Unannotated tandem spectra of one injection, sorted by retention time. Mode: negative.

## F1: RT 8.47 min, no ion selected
m/z 447.00|33%  472.36|42%  553.00|100%

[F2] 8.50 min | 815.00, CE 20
m/z 311.05|35%  324.96|38%  438.90|43%  526.88|52%  530.90|37%  544.96|41%  550.92|50%  570.93|35%  590.97|35%  594.94|40%  610.87|69%  630.86|40%  634.90|44%  694.88|40%  714.88|40%  754.91|41%  794.82|49%  814.87|100%

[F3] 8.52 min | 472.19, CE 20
m/z 303.08|6%  306.04|6%  308.10|11%  327.97|14%  344.01|9%  348.00|8%  351.96|9%  364.01|8%  369.05|7%  372.02|24%  391.94|24%  411.91|31%  426.70|9%  428.41|6%  431.90|27%  435.79|8%  451.93|26%  471.95|100%

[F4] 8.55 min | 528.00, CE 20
m/z 211.01|19%  231.00|40%  251.01|18%  271.00|17%  324.09|15%  343.98|16%  364.00|18%  383.95|19%  399.96|12%  407.95|18%  423.95|12%  427.93|20%  447.91|27%  467.87|24%  484.00|21%  487.92|21%  507.90|20%  527.91|100%

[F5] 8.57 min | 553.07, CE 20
m/z 304.99|11%  318.96|13%  329.01|15%  344.96|16%  368.95|18%  370.94|14%  380.98|15%  388.96|13%  409.00|24%  424.91|12%  432.94|25%  442.75|16%  452.94|27%  472.95|35%  492.94|47%  512.94|22%  532.93|44%  552.93|100%

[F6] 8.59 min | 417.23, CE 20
m/z 245.06|10%  272.97|9%  292.99|10%  297.02|8%  304.99|5%  310.98|5%  313.08|8%  317.02|11%  328.95|11%  330.96|10%  333.00|11%  336.94|9%  352.82|12%  356.97|46%  376.96|41%  396.95|36%  398.92|5%  416.95|100%

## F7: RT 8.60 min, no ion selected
m/z 412.00|89%  426.64|56%  447.00|100%

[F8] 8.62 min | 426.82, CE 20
m/z 231.01|6%  301.01|6%  303.00|16%  306.98|7%  318.99|9%  320.97|8%  322.99|11%  327.02|14%  339.00|13%  340.97|5%  342.96|13%  346.98|35%  358.89|4%  362.95|5%  366.99|33%  386.94|27%  406.94|35%  426.92|100%

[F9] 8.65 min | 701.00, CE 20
m/z 362.98|20%  424.99|33%  437.03|23%  468.94|29%  472.96|25%  476.94|48%  496.94|45%  498.97|23%  514.90|23%  516.91|34%  536.94|29%  580.91|27%  600.90|29%  614.88|32%  620.93|36%  660.85|30%  680.87|59%  700.94|100%

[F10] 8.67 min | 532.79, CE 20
m/z 303.00|21%  316.94|22%  323.02|32%  328.98|28%  340.97|20%  346.98|24%  349.00|51%  364.99|22%  368.94|91%  388.96|33%  408.93|37%  428.87|33%  432.95|34%  452.92|21%  472.91|28%  492.90|43%  512.91|42%  532.90|100%

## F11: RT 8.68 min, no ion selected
m/z 423.15|15%  456.20|24%  529.38|100%  899.29|9%

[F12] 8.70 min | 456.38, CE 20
m/z 284.25|100%

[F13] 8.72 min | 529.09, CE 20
m/z 299.15|20%  301.00|24%  314.92|15%  325.00|51%  330.93|17%  338.98|16%  345.03|45%  348.99|20%  364.95|24%  384.93|18%  404.93|33%  408.96|17%  428.94|35%  448.95|46%  469.06|24%  488.96|47%  508.93|41%  528.89|100%

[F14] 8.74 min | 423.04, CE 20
m/z 278.98|13%  298.98|60%  302.97|11%  314.93|11%  317.03|19%  318.99|22%  322.97|18%  335.00|12%  338.97|17%  342.95|25%  354.97|14%  358.95|12%  362.98|39%  367.24|95%  382.94|37%  402.92|39%  422.94|100%  423.26|74%

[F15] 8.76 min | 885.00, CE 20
m/z 308.99|35%  426.97|41%  477.35|38%  496.88|32%  530.86|35%  536.98|28%  566.97|34%  600.91|42%  610.82|38%  656.95|30%  658.85|28%  660.86|92%  680.90|28%  698.80|28%  720.88|30%  744.85|39%  824.75|48%  884.91|100%

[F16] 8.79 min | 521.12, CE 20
m/z 302.98|12%  311.01|15%  329.02|17%  336.98|12%  344.98|11%  352.98|14%  357.00|17%  376.96|29%  396.92|23%  400.99|16%  416.93|14%  420.95|26%  440.95|36%  460.93|34%  480.93|42%  500.93|46%  501.38|12%  520.95|100%

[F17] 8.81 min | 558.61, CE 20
m/z 299.09|18%  310.99|16%  350.95|38%  354.96|31%  374.97|42%  385.00|18%  392.98|16%  394.98|27%  434.93|25%  438.91|20%  454.90|20%  458.91|27%  478.87|28%  498.91|24%  512.72|23%  518.92|39%  538.89|28%  558.91|100%

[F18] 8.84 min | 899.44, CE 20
m/z 318.95|49%  357.01|33%  396.91|55%  419.11|49%  458.88|44%  473.00|87%  485.00|55%  525.07|35%  586.06|55%  606.85|36%  614.92|44%  621.89|49%  625.82|38%  647.96|55%  666.94|55%  678.91|33%  689.01|36%  899.33|100%

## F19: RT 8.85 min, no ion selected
m/z 466.60|67%  688.71|100%

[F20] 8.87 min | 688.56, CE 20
m/z 325.09|16%  377.00|16%  411.11|24%  414.98|17%  444.95|16%  464.92|14%  473.19|100%  480.88|19%  484.92|15%  485.61|22%  524.93|23%  544.93|20%  548.95|32%  628.94|25%  648.91|31%  668.92|23%  670.94|18%  688.88|63%

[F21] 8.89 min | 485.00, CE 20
m/z 301.00|19%  311.19|12%  318.98|14%  320.98|32%  332.96|9%  338.99|10%  340.99|40%  360.98|24%  365.00|13%  376.95|10%  380.93|18%  384.95|19%  404.95|20%  424.93|28%  444.92|32%  464.93|27%  466.91|11%  484.94|100%

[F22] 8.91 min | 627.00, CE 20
m/z 352.96|14%  378.95|18%  403.00|19%  421.01|25%  422.95|18%  442.91|42%  446.95|14%  462.93|24%  478.90|16%  506.97|18%  526.97|37%  546.93|19%  563.11|30%  566.92|22%  586.92|17%  598.96|14%  606.92|42%  626.89|100%

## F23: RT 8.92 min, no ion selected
m/z 427.29|50%  456.20|22%  535.71|100%

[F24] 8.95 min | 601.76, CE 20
m/z 325.04|19%  330.03|17%  333.97|21%  403.90|16%  411.98|19%  429.75|28%  438.02|29%  451.84|25%  481.92|26%  502.06|33%  517.93|35%  519.70|40%  521.86|20%  541.95|19%  561.88|22%  581.93|47%  583.70|28%  601.93|100%

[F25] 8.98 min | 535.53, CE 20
m/z 343.96|14%  352.23|15%  371.96|26%  387.99|12%  390.93|13%  391.91|15%  415.95|46%  449.89|22%  455.91|29%  468.02|13%  475.92|29%  491.28|13%  494.99|16%  495.92|26%  515.92|21%  517.90|21%  535.23|77%  535.92|100%

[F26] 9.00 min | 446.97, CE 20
m/z 283.05|17%  303.02|21%  306.95|19%  319.01|13%  321.02|14%  322.97|45%  341.02|14%  343.01|14%  346.96|23%  362.15|14%  363.11|28%  366.95|29%  382.99|15%  386.94|25%  407.00|40%  426.94|44%  431.17|17%  446.92|100%

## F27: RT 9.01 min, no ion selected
m/z 475.00|100%

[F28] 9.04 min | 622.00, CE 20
m/z 172.10|17%  304.98|19%  325.00|36%  354.07|16%  398.03|26%  437.97|16%  454.03|12%  457.89|20%  477.93|15%  498.01|13%  501.90|20%  517.91|14%  521.97|13%  541.87|20%  561.94|22%  581.94|34%  601.91|21%  621.95|100%

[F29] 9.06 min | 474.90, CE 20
m/z 214.17|13%  310.98|20%  318.99|13%  330.98|28%  334.91|12%  342.95|13%  351.01|34%  354.96|13%  370.99|14%  374.96|30%  394.97|20%  407.01|13%  414.95|31%  434.93|39%  454.92|50%  456.87|13%  474.94|100%  475.20|39%

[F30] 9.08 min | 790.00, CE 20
m/z 118.98|38%  335.00|44%  345.92|46%  396.90|42%  407.98|42%  433.84|52%  441.00|54%  477.92|100%  497.95|62%  525.97|58%  535.90|44%  570.05|81%  609.91|52%  690.05|50%  729.82|46%  730.30|75%  770.03|44%  789.83|100%

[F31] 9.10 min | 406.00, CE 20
m/z 139.05|12%  139.24|7%  172.08|11%  173.08|11%  186.17|7%  187.12|7%  233.11|10%  284.23|100%  297.97|12%  306.08|7%  318.06|16%  343.94|10%  345.96|15%  366.00|21%  378.04|7%  385.92|16%  388.30|17%  405.98|67%

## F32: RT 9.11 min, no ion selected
m/z 408.75|33%  490.50|17%  560.25|100%

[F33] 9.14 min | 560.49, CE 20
m/z 309.03|21%  336.96|37%  344.90|27%  357.00|46%  374.91|20%  376.98|33%  394.90|18%  396.98|46%  416.93|29%  426.95|19%  440.92|20%  460.95|33%  480.88|50%  500.98|18%  515.10|18%  520.95|26%  540.90|69%  560.89|100%

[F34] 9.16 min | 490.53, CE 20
m/z 287.00|12%  314.95|13%  317.05|16%  331.05|13%  346.92|35%  359.15|23%  362.95|15%  364.95|17%  366.90|43%  377.06|14%  387.00|23%  390.99|31%  404.89|14%  410.88|23%  430.93|63%  450.92|33%  470.88|25%  490.93|100%

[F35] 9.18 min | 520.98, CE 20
m/z 313.11|16%  317.01|26%  328.97|14%  331.02|14%  336.95|32%  353.01|14%  356.92|25%  376.93|27%  396.91|14%  416.98|25%  420.93|30%  436.96|19%  440.89|34%  460.91|28%  480.94|47%  500.91|46%  502.90|22%  520.94|100%

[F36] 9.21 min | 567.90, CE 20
m/z 332.01|12%  359.96|15%  365.99|13%  400.00|21%  401.98|17%  403.95|18%  405.97|15%  421.95|15%  439.92|26%  444.02|13%  462.00|16%  467.90|28%  487.96|21%  507.95|31%  527.93|21%  547.95|39%  567.51|22%  567.92|100%

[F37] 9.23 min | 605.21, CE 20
m/z 341.08|17%  348.94|17%  373.02|24%  391.03|20%  399.01|19%  400.94|20%  440.90|26%  460.96|22%  464.94|17%  478.89|17%  480.91|17%  484.95|31%  524.91|34%  526.90|17%  544.96|42%  564.97|32%  584.90|47%  604.94|100%

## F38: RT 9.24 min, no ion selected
m/z 414.24|100%  537.60|32%

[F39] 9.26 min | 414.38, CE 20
m/z 131.11|37%  157.06|30%  169.00|26%  177.15|26%  181.03|28%  291.03|31%  311.01|27%  315.02|19%  330.96|24%  335.05|69%  354.02|42%  354.95|48%  373.95|20%  374.95|63%  393.97|35%  394.91|77%  396.83|30%  414.02|100%

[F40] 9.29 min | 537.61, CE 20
m/z 281.00|13%  304.10|13%  340.15|14%  352.98|13%  353.95|18%  373.04|15%  373.99|19%  389.92|23%  392.00|14%  394.05|26%  429.90|11%  451.99|15%  457.91|20%  477.96|21%  497.93|25%  517.94|22%  537.35|55%  537.96|100%

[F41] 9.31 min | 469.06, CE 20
m/z 285.01|12%  303.03|14%  305.00|54%  322.99|13%  325.02|28%  328.96|20%  344.95|41%  348.99|13%  364.92|9%  368.96|26%  379.00|12%  380.95|17%  389.05|12%  400.93|11%  408.96|36%  428.94|48%  448.93|37%  468.96|100%

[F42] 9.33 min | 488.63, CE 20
m/z 305.03|22%  315.02|13%  325.00|11%  332.93|18%  340.99|12%  342.93|13%  344.98|19%  359.02|12%  365.07|19%  368.95|23%  380.92|11%  382.98|12%  404.95|11%  408.91|40%  428.92|46%  448.96|43%  468.92|44%  488.98|100%

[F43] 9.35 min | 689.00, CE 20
m/z 311.17|46%  396.92|29%  416.90|37%  420.89|34%  439.02|48%  444.95|47%  464.98|80%  473.19|54%  522.94|42%  544.94|34%  565.08|44%  568.87|37%  588.91|36%  608.89|47%  628.93|78%  648.97|68%  668.96|100%  688.90|81%

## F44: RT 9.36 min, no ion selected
m/z 421.35|59%  447.20|4%  455.00|4%  463.10|16%  567.35|100%  605.50|4%  625.80|4%  659.09|31%  689.75|20%  804.00|4%  834.00|8%  956.12|15%  975.00|8%  990.00|6%

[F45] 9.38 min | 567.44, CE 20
m/z 283.25|100%  283.70|4%  419.00|5%  486.89|4%  546.91|5%  567.47|5%

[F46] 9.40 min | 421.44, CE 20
m/z 249.02|4%  283.25|100%  294.89|5%  301.07|5%  317.00|8%  320.95|6%  340.98|7%  360.95|15%  380.99|10%  401.03|9%  402.01|11%  421.64|4%

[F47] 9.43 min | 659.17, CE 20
m/z 405.08|25%  406.92|26%  411.01|34%  414.99|43%  454.93|49%  474.92|70%  494.98|38%  498.91|38%  512.90|30%  514.93|46%  538.91|30%  559.04|31%  578.88|44%  598.87|52%  618.90|87%  638.94|65%  658.89|100%  659.37|45%

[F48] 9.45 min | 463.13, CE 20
m/z 283.27|97%  290.95|14%  299.05|32%  319.00|34%  337.04|14%  338.99|29%  342.95|12%  354.93|13%  358.96|19%  362.95|27%  363.54|12%  379.00|10%  382.95|37%  402.96|30%  422.92|41%  442.90|48%  444.85|10%  462.96|100%

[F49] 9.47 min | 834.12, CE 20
m/z 153.00|41%  311.29|31%  347.10|31%  349.07|24%  392.90|34%  419.15|61%  437.13|100%  480.90|25%  511.92|20%  549.89|22%  569.98|34%  579.90|34%  645.85|29%  712.27|32%  753.99|32%  794.09|42%  814.01|27%  834.03|64%

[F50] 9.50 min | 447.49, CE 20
m/z 186.07|56%  214.15|35%  315.00|37%  317.00|40%  323.05|65%  323.94|36%  338.94|46%  341.01|31%  346.99|46%  357.27|100%  358.95|38%  386.99|40%  387.97|53%  401.02|33%  406.99|52%  408.00|40%  427.93|60%  447.34|39%

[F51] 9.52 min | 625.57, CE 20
m/z 306.00|23%  317.95|20%  353.19|23%  353.99|23%  355.10|20%  362.90|26%  381.90|26%  406.00|26%  457.86|26%  459.95|21%  479.93|30%  480.91|26%  481.97|40%  485.94|50%  579.20|25%  585.94|36%  625.42|62%  625.94|100%

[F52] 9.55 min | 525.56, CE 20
m/z 298.01|13%  334.05|13%  340.10|16%  353.06|22%  362.05|15%  370.04|13%  382.03|14%  385.99|13%  401.99|14%  405.97|29%  407.97|19%  419.94|16%  445.93|24%  466.00|60%  479.35|53%  485.92|21%  505.95|43%  525.40|100%

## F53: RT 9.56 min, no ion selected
m/z 406.88|100%  447.18|45%  537.00|95%

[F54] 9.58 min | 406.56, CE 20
m/z 187.13|7%  242.98|12%  292.87|12%  303.01|12%  306.98|25%  310.91|14%  318.96|14%  322.98|10%  327.01|14%  338.96|9%  340.96|8%  343.00|10%  346.99|36%  360.98|7%  366.96|40%  386.95|32%  406.17|14%  406.91|100%

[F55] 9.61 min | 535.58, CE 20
m/z 309.96|18%  313.26|25%  318.94|16%  343.95|23%  358.01|21%  367.96|22%  371.98|30%  395.97|22%  411.93|21%  429.99|22%  455.89|31%  475.92|40%  489.29|18%  495.86|19%  515.93|58%  517.88|24%  535.33|47%  535.92|100%

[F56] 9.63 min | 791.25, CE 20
m/z 342.98|39%  394.96|35%  426.90|36%  430.90|35%  440.89|40%  460.89|39%  486.94|36%  506.92|35%  546.94|100%  566.92|45%  583.00|44%  604.85|39%  626.90|32%  670.88|46%  710.87|35%  730.92|36%  750.84|76%  790.89|51%

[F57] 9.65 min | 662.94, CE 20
m/z 323.00|22%  354.98|20%  398.95|19%  405.07|19%  438.95|34%  452.90|21%  458.95|33%  478.94|34%  496.96|29%  498.91|22%  518.94|20%  522.94|28%  538.91|25%  582.93|43%  602.86|27%  622.92|33%  642.94|44%  662.88|100%

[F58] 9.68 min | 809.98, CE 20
m/z 327.20|39%  359.00|29%  376.01|29%  406.15|63%  419.17|85%  497.91|28%  565.94|40%  577.97|32%  583.93|42%  629.90|41%  645.89|34%  649.86|28%  681.95|30%  689.90|46%  769.86|34%  789.91|72%  791.96|30%  809.90|100%

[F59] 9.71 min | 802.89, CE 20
m/z 470.90|30%  478.91|35%  532.94|30%  538.92|54%  578.90|29%  598.94|38%  614.95|37%  618.90|33%  622.88|28%  638.89|40%  642.93|34%  662.90|32%  678.97|36%  682.86|34%  742.90|28%  762.84|35%  782.85|55%  802.89|100%

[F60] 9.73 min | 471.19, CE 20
m/z 301.03|8%  306.96|12%  317.02|10%  319.12|7%  325.00|10%  327.04|19%  342.98|9%  346.96|18%  352.99|9%  354.95|12%  366.93|18%  370.90|13%  382.94|8%  390.92|20%  410.90|16%  430.91|35%  450.95|30%  470.92|100%

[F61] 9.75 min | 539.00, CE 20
m/z 319.01|11%  330.99|12%  346.97|14%  351.02|14%  354.98|20%  357.01|16%  374.97|21%  386.98|11%  394.98|21%  398.96|15%  414.99|22%  418.92|18%  438.92|17%  458.93|25%  478.95|42%  498.93|39%  518.92|33%  538.95|100%

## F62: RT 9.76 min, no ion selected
m/z 414.00|100%

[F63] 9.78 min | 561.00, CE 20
m/z 307.03|21%  331.04|24%  336.99|37%  350.96|17%  356.95|41%  368.91|20%  372.98|25%  376.96|57%  396.94|36%  412.93|25%  416.93|34%  418.90|19%  440.95|23%  460.89|21%  500.89|38%  520.88|33%  540.93|40%  560.91|100%

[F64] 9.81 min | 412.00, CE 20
m/z 155.00|9%  174.99|10%  175.41|17%  177.08|7%  195.23|15%  214.04|14%  239.17|10%  272.16|8%  311.98|11%  324.05|5%  330.04|5%  332.01|20%  351.98|56%  363.95|13%  371.98|23%  384.15|5%  392.02|34%  411.96|100%

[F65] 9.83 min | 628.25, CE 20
m/z 307.01|37%  310.99|45%  331.00|70%  370.99|24%  374.95|27%  377.91|27%  455.00|31%  481.99|28%  483.90|27%  507.88|33%  527.91|31%  547.97|29%  567.91|26%  587.91|54%  588.91|23%  607.94|40%  610.61|25%  627.93|100%

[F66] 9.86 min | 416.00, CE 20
m/z 172.08|6%  179.04|13%  242.99|6%  272.06|6%  292.01|7%  308.02|9%  312.01|11%  315.96|18%  319.91|5%  327.97|10%  332.01|12%  335.98|27%  355.95|23%  370.20|7%  375.96|34%  395.94|30%  397.89|12%  415.96|100%

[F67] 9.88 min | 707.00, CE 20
m/z 312.99|42%  339.10|33%  369.00|33%  374.98|40%  422.90|42%  432.00|40%  442.87|35%  458.95|57%  462.85|35%  482.98|34%  501.01|35%  502.96|100%  522.87|34%  562.92|37%  566.92|55%  586.88|33%  626.83|39%  706.96|82%

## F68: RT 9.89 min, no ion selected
m/z 428.75|89%  739.00|100%  938.20|44%

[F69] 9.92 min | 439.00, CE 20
m/z 274.95|6%  303.06|6%  312.99|6%  314.99|15%  318.98|10%  330.97|8%  334.99|12%  338.98|14%  351.05|7%  354.98|10%  358.97|16%  374.86|14%  378.93|26%  390.95|5%  398.93|23%  418.92|37%  420.91|5%  438.92|100%

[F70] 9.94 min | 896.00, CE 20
m/z 306.97|100%  312.98|48%  320.06|37%  386.97|40%  392.02|55%  395.94|33%  463.94|33%  494.95|35%  551.84|37%  565.87|35%  643.88|43%  670.00|35%  711.86|47%  775.83|63%  815.87|67%  835.84|45%  875.92|32%  895.80|57%

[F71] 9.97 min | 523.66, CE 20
m/z 205.02|28%  225.08|17%  299.97|23%  306.04|17%  358.92|17%  377.92|16%  379.94|34%  403.94|25%  419.89|25%  423.93|17%  444.00|22%  463.96|27%  476.00|23%  477.38|42%  483.87|31%  503.83|22%  523.40|99%  523.90|100%

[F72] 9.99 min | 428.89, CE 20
m/z 241.00|6%  265.04|9%  303.13|7%  304.98|18%  308.95|7%  321.01|13%  325.00|10%  329.00|13%  341.08|14%  343.04|6%  345.02|8%  348.99|14%  364.93|8%  368.98|41%  381.00|7%  388.94|37%  408.95|50%  428.94|100%

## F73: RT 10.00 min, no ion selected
m/z 419.12|100%  479.29|21%

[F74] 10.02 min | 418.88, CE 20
m/z 172.12|19%  200.15|16%  254.98|18%  267.02|13%  294.95|11%  298.98|10%  313.00|9%  315.05|22%  318.94|17%  330.97|12%  335.04|16%  338.98|19%  358.97|29%  361.00|11%  378.95|51%  398.94|45%  400.95|10%  418.91|100%

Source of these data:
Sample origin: Mus musculus
Mass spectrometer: ABI Sciex 5500 QTrap
This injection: material: embryonic eye lens; method: precursor scan 283, negative mode, C18; time: embryonic day 18.5; genotype: Gpx4 knockout; sample source: Eye lens tissue; chromatography: Reversed phase; Thermo Accucore C18 (100 x 4.6mm, 2um)
Title: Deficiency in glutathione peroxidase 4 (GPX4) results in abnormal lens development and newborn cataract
